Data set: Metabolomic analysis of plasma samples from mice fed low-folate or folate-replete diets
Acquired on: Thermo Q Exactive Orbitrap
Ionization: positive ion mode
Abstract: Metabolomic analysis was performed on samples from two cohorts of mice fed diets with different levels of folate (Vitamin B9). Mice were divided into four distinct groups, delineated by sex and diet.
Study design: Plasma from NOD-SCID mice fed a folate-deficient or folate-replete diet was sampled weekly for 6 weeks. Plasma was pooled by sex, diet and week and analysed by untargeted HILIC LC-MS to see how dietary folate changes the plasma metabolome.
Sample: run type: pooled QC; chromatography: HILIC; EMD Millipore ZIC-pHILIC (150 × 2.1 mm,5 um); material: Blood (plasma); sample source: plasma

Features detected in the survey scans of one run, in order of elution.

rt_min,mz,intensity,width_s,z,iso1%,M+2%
5.19,734.568,8.2e4,14,-,-,-
5.21,125.060,5.5e5,24,1,9,-
5.21,168.150,1.4e5,64,-,-,-
5.21,137.081,9.0e4,7,-,-,-
5.21,258.081,8.3e4,12,-,-,-
5.21,139.098,6.4e4,17,-,-,-
5.21,173.081,5.5e4,13,-,-,-
5.23,128.954,2.2e5,26,-,-,-
5.23,166.144,1.1e5,14,-,-,-
5.23,421.200,9.2e4,23,-,-,-
5.23,254.140,8.9e4,38,-,-,-
5.23,135.143,8.1e4,24,-,-,-
5.23,156.066,7.2e4,13,-,-,-
5.23,257.165,7.0e4,29,-,-,-
5.23,319.166,6.5e4,30,-,-,-
5.23,232.118,5.9e4,10,-,-,-
5.23,149.071,5.7e4,37,-,-,-
5.23,234.072,5.6e4,14,-,-,-
5.25,98.060,7.2e4,30,-,-,-
5.25,901.803,5.8e4,14,-,-,-
5.27,189.073,4.1e5,17,-,-,-
5.27,312.128,1.4e5,13,-,-,-
5.27,151.087,9.9e4,18,-,-,-
5.27,237.114,7.9e4,11,-,-,-
5.27,406.222,7.4e4,7,-,-,-
5.27,176.121,6.7e4,11,-,-,-
5.27,222.113,6.6e4,17,-,-,-
5.27,130.032,5.9e4,28,-,-,-
5.27,127.112,5.5e4,20,-,-,-
5.29,212.106,5.0e5,34,-,-,-
5.29,827.748,2.9e5,12,1,45,-
5.29,212.109,1.7e5,24,-,-,-
5.29,366.210,1.3e5,13,-,-,-
5.29,225.123,7.6e4,17,-,-,-
5.29,328.139,7.5e4,17,-,-,-
5.29,277.180,7.0e4,14,-,-,-
5.29,318.300,6.4e4,13,-,-,-
5.31,828.417,2.4e5,12,-,-,-
5.31,144.066,1.7e5,28,-,-,-
5.31,132.066,1.5e5,22,-,-,-
5.31,210.113,9.7e4,16,-,-,-
5.31,200.165,8.7e4,14,-,-,-
5.31,193.088,8.1e4,7,-,-,-
5.31,474.893,6.5e4,7,-,-,-
5.31,240.123,6.0e4,18,-,-,-
5.31,201.087,5.6e4,18,-,-,-
5.33,135.107,1.4e5,11,-,-,-
5.33,212.079,1.2e5,14,-,-,-
5.33,314.088,1.1e5,10,-,-,-
5.33,255.134,1.0e5,18,-,-,-
5.33,271.166,9.0e4,157,-,-,-
5.33,328.202,6.2e4,18,-,-,-
5.33,212.060,6.1e4,5,-,-,-
5.33,518.901,5.6e4,19,-,-,-
5.35,228.098,2.6e5,17,-,-,-
5.35,212.011,1.5e5,8,-,-,-
5.35,455.188,8.4e4,14,-,-,-
5.35,256.264,7.4e4,23,-,-,-
5.35,178.086,6.4e4,25,-,-,-
5.35,258.153,5.9e4,8,-,-,-
5.37,137.046,5.2e5,14,-,-,-
5.37,135.097,1.4e5,7,-,-,-
5.37,175.123,1.3e5,14,-,-,-
5.37,182.079,9.3e4,28,-,-,-
5.37,573.314,8.2e4,38,-,-,-
5.37,286.140,6.7e4,18,-,-,-
5.37,253.180,6.2e4,25,-,-,-
5.37,395.919,5.5e4,16,-,-,-
5.39,237.123,1.9e5,17,-,-,-
5.39,135.096,1.3e5,11,-,-,-
5.39,294.155,1.3e5,16,-,-,-
5.39,243.149,7.1e4,28,-,-,-
5.39,120.066,6.9e4,38,-,-,-
5.39,170.081,5.7e4,10,-,-,-
5.41,148.097,1.4e5,29,-,-,-
5.41,382.877,1.2e5,32,-,-,-
5.41,439.186,1.0e5,24,-,-,-
5.41,152.071,7.7e4,12,-,-,-
5.41,145.061,7.3e4,23,-,-,-
5.41,144.928,7.1e4,23,-,-,-
5.43,304.899,1.1e5,17,-,-,-
5.43,213.196,6.5e4,23,-,-,-
5.45,139.119,6.0e5,5,-,-,-
5.45,406.203,7.5e4,23,-,-,-
5.45,430.302,7.3e4,26,-,-,-
5.47,244.112,5.7e4,14,-,-,-
5.47,190.117,5.4e4,25,-,-,-
5.49,102.066,4.0e5,6,-,-,-
5.49,182.027,7.1e4,17,-,-,-
5.53,421.173,8.4e4,30,-,-,-
5.53,413.266,6.6e4,28,-,-,-
5.57,145.105,5.0e5,8,-,-,-
5.57,135.060,6.8e4,25,-,-,-
5.59,121.072,4.1e5,14,-,-,-
5.59,324.845,1.7e5,14,-,-,-
5.59,322.847,1.1e5,22,-,-,-
5.59,215.035,1.1e5,14,-,-,-
5.59,186.185,5.5e4,21,-,-,-
5.61,262.165,4.6e5,24,1,13,-
5.61,223.033,8.9e4,14,-,-,-
5.61,326.844,8.2e4,12,-,-,-
5.61,140.071,8.1e4,48,-,-,-
5.61,153.132,5.8e4,22,-,-,-
5.61,168.113,5.8e4,40,-,-,-
5.61,462.146,5.6e4,8,-,-,-
5.61,338.161,5.4e4,17,-,-,-
5.63,221.035,1.5e5,14,-,-,-
5.63,231.074,1.3e5,11,-,-,-
5.63,235.050,1.2e5,15,-,-,-
5.63,297.153,9.0e4,26,-,-,-
5.63,486.281,5.9e4,25,-,-,-
5.63,550.411,5.5e4,13,-,-,-
5.65,371.217,9.9e4,21,-,-,-
5.65,146.060,9.2e4,22,-,-,-
5.65,258.108,6.3e4,19,-,-,-
5.67,132.098,1.7e5,7,-,-,-
5.67,136.076,1.7e5,32,-,-,-
5.67,132.142,8.8e4,13,-,-,-
5.67,249.123,6.6e4,35,-,-,-
5.67,429.132,6.1e4,23,-,-,-
5.67,237.048,5.8e4,13,-,-,-
5.69,123.080,8.3e4,63,-,-,-
5.70,514.312,5.7e5,18,1,29,-
5.70,370.233,2.9e5,20,-,-,-
5.70,212.105,1.9e5,15,-,-,-
5.70,86.094,9.1e4,8,-,-,-
5.70,146.118,7.8e4,13,-,-,-
5.70,377.250,7.1e4,8,-,-,-
5.70,329.142,6.9e4,6,-,-,-
5.72,168.069,5.3e5,27,-,-,-
5.72,192.066,3.4e5,20,-,-,-
5.72,129.066,2.0e5,31,-,-,-
5.72,74.096,1.6e5,241,-,-,-
5.72,521.330,1.3e5,16,-,-,-
5.72,676.207,1.1e5,20,1,66,-
5.72,116.107,1.1e5,31,-,-,-
5.72,303.228,7.6e4,16,-,-,-
5.72,875.786,6.5e4,9,-,-,-
5.72,990.867,6.0e4,8,-,-,-
5.74,85.028,1.5e5,8,-,-,-
5.74,135.060,9.1e4,21,-,-,-
5.74,226.118,8.8e4,16,-,-,-
5.74,988.850,7.0e4,12,-,-,-
5.74,188.129,6.4e4,8,-,-,-
5.76,176.066,3.2e5,23,-,-,-
5.76,132.098,2.1e5,12,-,-,-
5.76,132.107,2.0e5,19,-,-,-
5.76,173.129,1.4e5,19,-,-,-
5.76,86.099,1.1e5,11,-,-,-
5.76,132.095,9.6e4,16,-,-,-
5.76,86.075,6.7e4,16,-,-,-
5.76,183.083,6.3e4,14,-,-,-
5.76,371.236,5.8e4,20,-,-,-
5.76,496.340,5.8e4,13,-,-,-
5.78,129.105,2.5e5,8,-,-,-
5.78,215.139,1.1e5,20,-,-,-
5.78,834.091,8.0e4,8,-,-,-
5.78,135.117,6.5e4,33,-,-,-
5.78,148.087,6.0e4,13,-,-,-
5.78,444.270,5.5e4,14,-,-,-
5.80,217.068,2.8e5,18,-,-,-
5.80,303.071,1.4e5,12,-,-,-
5.80,135.096,1.3e5,19,-,-,-
5.80,133.101,6.8e4,22,-,-,-
5.80,536.166,5.4e4,27,-,-,-
5.82,166.144,7.0e4,8,-,-,-
5.82,169.122,6.7e4,26,-,-,-
5.82,220.182,6.6e4,20,-,-,-
5.82,157.170,6.3e4,39,-,-,-
5.82,127.148,5.5e4,14,-,-,-
5.84,101.060,6.0e5,48,-,-,-
5.84,190.107,1.7e5,45,-,-,-
5.84,187.058,1.6e5,16,-,-,-
5.84,154.123,1.2e5,37,-,-,-
5.84,204.106,8.9e4,6,-,-,-
5.84,322.910,8.5e4,18,-,-,-
5.84,325.053,6.9e4,16,-,-,-
5.84,173.081,6.7e4,19,-,-,-
5.84,401.247,6.5e4,8,-,-,-
5.86,221.092,1.5e5,25,-,-,-
5.86,212.033,1.1e5,8,-,-,-
5.86,120.066,6.1e4,12,-,-,-
5.88,121.028,1.9e5,23,-,-,-
5.88,151.144,1.4e5,13,-,-,-
5.88,141.091,6.7e4,21,-,-,-
5.88,182.081,6.1e4,13,-,-,-
5.90,229.118,1.1e5,39,-,-,-
5.90,164.071,7.6e4,16,-,-,-
5.90,181.122,7.5e4,25,-,-,-
5.90,253.180,6.5e4,15,-,-,-
5.90,181.097,6.3e4,58,-,-,-
5.90,182.118,5.9e4,15,-,-,-
5.92,167.082,2.0e5,26,-,-,-
5.92,813.618,1.3e5,12,-,-,-
5.92,353.207,1.3e5,30,-,-,-
5.92,250.074,9.1e4,15,-,-,-
5.92,336.180,8.0e4,27,-,-,-
5.92,120.056,5.7e4,38,-,-,-
5.94,365.207,4.5e5,106,-,-,-
5.94,186.113,2.0e5,20,-,-,-
